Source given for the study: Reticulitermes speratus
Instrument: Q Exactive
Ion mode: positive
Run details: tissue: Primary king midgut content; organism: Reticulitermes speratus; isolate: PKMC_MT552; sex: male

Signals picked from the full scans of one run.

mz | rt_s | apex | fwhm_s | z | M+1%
273.1849 | 3152 | 6.6e4 | 1000 | - | -
304.2337 | 3152 | 4.8e4 | 380 | - | -
615.4876 | 3156 | 2.3e4 | 63 | - | -
265.1436 | 3162 | 2.5e4 | 447 | - | -
571.4614 | 3166 | 2.3e4 | 115 | - | -
447.3470 | 3166 | 2.1e4 | 98 | - | -
527.4348 | 3168 | 2.3e4 | 113 | - | -
239.1430 | 3172 | 3.3e4 | 250 | - | -
304.3038 | 3174 | 2.5e4 | 81 | - | -
228.2322 | 3175 | 7.2e4 | 1314 | - | -
330.0084 | 3178 | 5.2e4 | 880 | - | -
438.3790 | 3179 | 5.5e4 | 497 | - | -
237.1120 | 3186 | 3.1e4 | 352 | - | -
385.2197 | 3188 | 8.0e4 | 685 | - | -
266.1729 | 3188 | 2.8e4 | 482 | - | -
339.3450 | 3189 | 3.5e4 | 114 | - | -
311.1102 | 3189 | 3.4e4 | 90 | - | -
302.2329 | 3189 | 2.3e4 | 269 | - | -
260.0344 | 3189 | 2.3e4 | 107 | - | -
307.2558 | 3192 | 2.5e4 | 93 | - | -
270.2791 | 3194 | 4.3e4 | 389 | - | -
690.8277 | 3195 | 2.5e4 | 45 | - | -
263.0513 | 3199 | 2.6e4 | 36 | - | -
285.2211 | 3199 | 2.3e4 | 75 | - | -
343.2842 | 3202 | 6.1e4 | 1033 | - | -
358.9954 | 3202 | 2.9e4 | 18 | - | -
663.4539 | 3202 | 2.5e4 | 59 | 1 | 40
267.1953 | 3204 | 2.2e4 | 75 | - | -
304.2665 | 3206 | 6.0e4 | 123 | - | -
374.3265 | 3206 | 2.2e4 | 326 | - | -
283.2255 | 3208 | 3.7e4 | 173 | - | -
304.1894 | 3210 | 2.7e4 | 67 | - | -
282.1466 | 3210 | 2.5e4 | 32 | - | -
332.9991 | 3210 | 2.3e4 | 273 | - | -
808.7386 | 3210 | 2.2e4 | 24 | - | -
299.2580 | 3215 | 2.4e4 | 169 | - | -
420.3191 | 3217 | 5.5e4 | 338 | - | -
570.4578 | 3219 | 5.7e4 | 505 | - | -
536.9944 | 3219 | 2.0e4 | 54 | - | -
304.2300 | 3225 | 6.3e4 | 1170 | - | -
